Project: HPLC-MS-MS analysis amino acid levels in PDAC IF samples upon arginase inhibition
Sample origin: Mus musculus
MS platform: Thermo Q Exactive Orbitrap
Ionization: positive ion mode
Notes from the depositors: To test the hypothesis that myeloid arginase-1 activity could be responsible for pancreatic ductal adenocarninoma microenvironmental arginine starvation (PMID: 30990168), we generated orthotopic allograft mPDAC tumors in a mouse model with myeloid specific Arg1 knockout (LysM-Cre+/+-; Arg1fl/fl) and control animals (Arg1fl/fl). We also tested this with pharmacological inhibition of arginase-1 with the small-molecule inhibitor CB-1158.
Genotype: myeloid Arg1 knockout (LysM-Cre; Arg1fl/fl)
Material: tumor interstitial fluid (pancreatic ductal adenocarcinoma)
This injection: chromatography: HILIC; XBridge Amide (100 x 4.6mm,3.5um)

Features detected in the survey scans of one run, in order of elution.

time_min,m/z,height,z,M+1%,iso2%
5.84,343.258,1.5e5,-,-,-
5.84,452.313,1.4e5,1,26,-
5.84,202.962,1.4e5,-,-,-
5.84,401.311,9.6e4,-,-,-
5.84,247.009,7.6e4,-,-,-
5.84,113.071,5.8e4,-,-,-
5.84,490.352,5.1e4,-,-,-
5.84,347.236,3.1e4,-,-,-
5.84,93.065,2.6e4,-,-,-
5.84,86.024,2.6e4,-,-,-
5.84,281.090,2.6e4,-,-,-
5.84,170.854,2.4e4,-,-,-
5.84,121.970,2.4e4,-,-,-
5.86,118.066,1.3e5,-,-,-
5.86,221.170,6.9e4,-,-,-
5.89,444.368,4.1e5,1,26,-
5.89,462.298,3.2e5,1,29,-
5.89,476.254,2.9e5,1,22,-
5.89,271.274,1.9e5,1,19,-
5.89,460.279,1.4e5,-,-,-
5.89,356.279,6.2e4,-,-,-
5.89,468.368,5.4e4,-,-,-
5.89,157.170,5.3e4,-,-,-
5.89,221.055,5.1e4,-,-,-
5.89,237.029,3.7e4,-,-,-
5.89,304.231,3.6e4,-,-,-
5.89,235.009,2.6e4,-,-,-
5.91,366.263,7.7e4,-,-,-
5.91,466.352,5.4e4,-,-,-
5.91,236.915,4.3e4,-,-,-
5.93,496.369,2.5e5,1,20,-
5.93,131.081,9.7e4,-,-,-
5.93,83.058,8.9e4,-,-,-
5.93,496.388,6.4e4,-,-,-
5.93,348.274,5.5e4,-,-,-
5.93,146.117,2.5e4,-,-,-
5.96,442.352,4.9e5,1,27,-
5.96,302.215,4.8e5,1,20,12
5.96,302.305,3.7e5,1,16,-
5.96,124.083,1.0e5,-,-,-
5.96,346.259,7.6e4,-,-,-
5.96,462.320,5.7e4,-,-,-
5.96,316.920,4.6e4,-,-,-
5.96,333.263,3.9e4,-,-,-
5.96,403.208,3.1e4,-,-,-
5.96,93.045,2.6e4,-,-,-
5.98,440.337,5.5e5,1,24,-
5.98,342.263,4.6e5,1,20,43
5.98,423.214,1.6e5,1,29,-
5.98,460.293,1.3e5,2,54,-
5.98,492.771,8.5e4,-,-,-
5.98,438.282,7.4e4,-,-,-
5.98,436.281,7.1e4,-,-,-
5.98,407.240,6.0e4,-,-,-
5.98,261.073,5.8e4,-,-,-
5.98,322.233,4.2e4,-,-,-
5.98,448.744,4.1e4,-,-,-
5.98,416.268,3.2e4,-,-,-
6.01,480.308,6.5e5,1,26,24
6.01,339.240,2.0e5,-,-,-
6.01,240.232,1.5e5,-,-,-
6.01,438.321,1.4e5,-,-,-
6.01,245.099,1.1e5,-,-,-
6.01,323.266,9.6e4,-,-,-
6.01,286.212,6.9e4,-,-,-
6.01,144.175,6.8e4,-,-,-
6.01,470.758,6.6e4,-,-,-
6.01,481.348,5.6e4,-,-,-
6.01,424.281,5.0e4,-,-,-
6.01,394.225,4.7e4,-,-,-
6.01,81.047,4.6e4,-,-,-
6.01,83.052,3.3e4,-,-,-
6.01,481.223,3.2e4,-,-,-
6.01,169.097,3.0e4,-,-,-
6.01,444.332,2.7e4,-,-,-
6.03,478.292,7.8e5,1,27,-
6.03,468.344,5.3e5,1,21,-
6.03,300.289,4.9e5,-,-,-
6.03,250.093,4.1e5,1,13,-
6.03,466.329,4.0e5,-,-,-
6.03,335.221,3.3e5,1,23,-
6.03,234.917,1.9e5,-,-,-
6.03,410.266,1.3e5,-,-,-
6.03,161.993,6.8e4,-,-,-
6.03,220.941,6.6e4,-,-,-
6.03,300.946,5.3e4,-,-,-
6.03,490.290,5.2e4,-,-,-
6.03,269.222,5.1e4,-,-,-
6.03,354.264,3.7e4,-,-,-
6.03,125.090,3.5e4,-,-,-
6.03,465.261,2.8e4,-,-,-
6.03,181.170,2.6e4,-,-,-
6.06,388.269,4.9e5,1,22,-
6.06,434.180,1.6e5,1,19,-
6.06,372.274,1.5e5,1,27,-
6.06,337.237,1.4e5,-,-,-
6.06,459.352,1.2e5,-,-,-
6.06,477.246,1.1e5,-,-,-
6.06,319.115,1.1e5,-,-,-
6.06,326.217,8.1e4,-,-,-
6.06,456.317,7.8e4,-,-,-
6.06,476.276,7.7e4,-,-,-
6.06,298.186,7.6e4,-,-,-
6.06,319.226,7.3e4,-,-,-
6.06,344.243,6.8e4,-,-,-
6.06,347.147,6.8e4,-,-,-
6.06,412.290,6.6e4,-,-,-
6.06,492.249,6.1e4,-,-,-
6.06,272.197,5.7e4,-,-,-
6.06,118.830,5.2e4,-,-,-
6.06,315.264,4.8e4,-,-,-
6.06,368.264,4.7e4,-,-,-
6.06,284.972,4.3e4,-,-,-
6.06,310.153,3.3e4,-,-,-
6.06,389.193,3.2e4,-,-,-
6.06,240.028,3.0e4,-,-,-
6.06,490.326,2.5e4,-,-,-
6.08,440.313,4.4e5,1,24,-
6.08,414.321,3.6e5,1,25,-
6.08,340.248,3.1e5,1,20,-
6.08,433.220,7.4e4,-,-,-
6.08,370.270,6.5e4,-,-,-
6.08,455.109,6.2e4,-,-,-
6.08,430.338,5.5e4,-,-,-
6.08,452.277,5.0e4,-,-,-
6.08,142.123,4.7e4,-,-,-
6.08,337.126,4.7e4,-,-,-
6.08,393.203,4.4e4,-,-,-
6.08,377.229,3.7e4,-,-,-
6.08,424.305,3.2e4,-,-,-
6.08,248.186,2.5e4,-,-,-
6.10,412.305,4.8e5,1,20,-
6.10,429.295,3.7e5,1,26,-
6.10,328.248,2.9e5,1,23,78
6.10,382.258,2.2e5,1,26,-
6.10,182.190,2.0e5,-,-,-
6.10,83.063,8.1e4,-,-,-
6.10,269.115,4.6e4,-,-,-
6.10,81.047,2.7e4,-,-,-
6.13,276.199,1.1e5,-,-,-
6.13,203.139,9.3e4,-,-,-
6.13,253.141,6.3e4,-,-,-
6.15,274.183,4.7e5,1,13,-
6.15,338.232,4.2e5,1,21,-
6.15,498.288,4.0e5,1,13,-
6.15,289.223,3.4e5,1,10,-
6.15,303.120,2.0e5,-,-,-
6.15,266.196,1.7e5,-,-,-
6.15,282.191,1.5e5,-,-,-
6.15,231.170,1.3e5,-,-,-
6.15,259.177,1.1e5,-,-,-
6.15,410.289,1.1e5,-,-,-
6.15,288.228,8.8e4,-,-,-
6.15,183.113,7.4e4,-,-,-
6.15,272.258,7.0e4,-,-,-
6.15,274.238,6.4e4,-,-,-
6.15,301.187,5.1e4,-,-,-
6.15,290.233,4.8e4,-,-,-
6.15,126.022,3.9e4,-,-,-
6.15,269.126,3.8e4,-,-,-
6.15,212.164,3.7e4,-,-,-
6.15,86.024,3.6e4,-,-,-
6.15,244.227,3.3e4,-,-,-
6.15,230.140,2.6e4,-,-,-
6.15,316.212,2.4e4,-,-,-
6.15,288.179,2.4e4,-,-,-
6.18,246.206,6.2e5,1,13,-
6.18,174.185,1.5e5,-,-,-
6.18,168.113,1.4e5,-,-,-
6.18,326.232,1.2e5,-,-,-
6.18,154.086,1.1e5,-,-,-
6.18,302.232,1.0e5,-,-,-
6.18,404.312,9.3e4,-,-,-
6.18,165.113,6.6e4,-,-,-
6.18,208.144,5.0e4,-,-,-
6.18,260.222,4.9e4,-,-,-
6.18,382.198,4.8e4,-,-,-
6.18,127.050,4.7e4,-,-,-
6.18,152.071,4.2e4,-,-,-
6.18,276.217,3.7e4,-,-,-
6.18,492.212,3.5e4,-,-,-
6.18,432.280,3.2e4,-,-,-
6.18,232.191,3.1e4,-,-,-
6.18,421.218,2.8e4,-,-,-
6.18,371.262,2.8e4,-,-,-
6.18,151.087,2.7e4,-,-,-
6.20,473.264,6.8e5,1,24,-
6.20,360.274,6.1e5,1,19,-
6.20,285.228,4.3e5,-,-,-
6.20,312.217,4.1e5,1,18,-
6.20,434.312,2.8e5,-,-,-
6.20,262.201,2.7e5,1,12,-
6.20,188.946,2.3e5,-,-,-
6.20,393.285,2.1e5,1,21,-
6.20,402.296,2.1e5,1,22,-
6.20,432.237,1.5e5,-,-,-
6.20,415.210,1.4e5,-,-,-
6.20,214.141,1.3e5,-,-,-
6.20,304.300,9.1e4,-,-,-
6.20,321.131,7.2e4,-,-,-
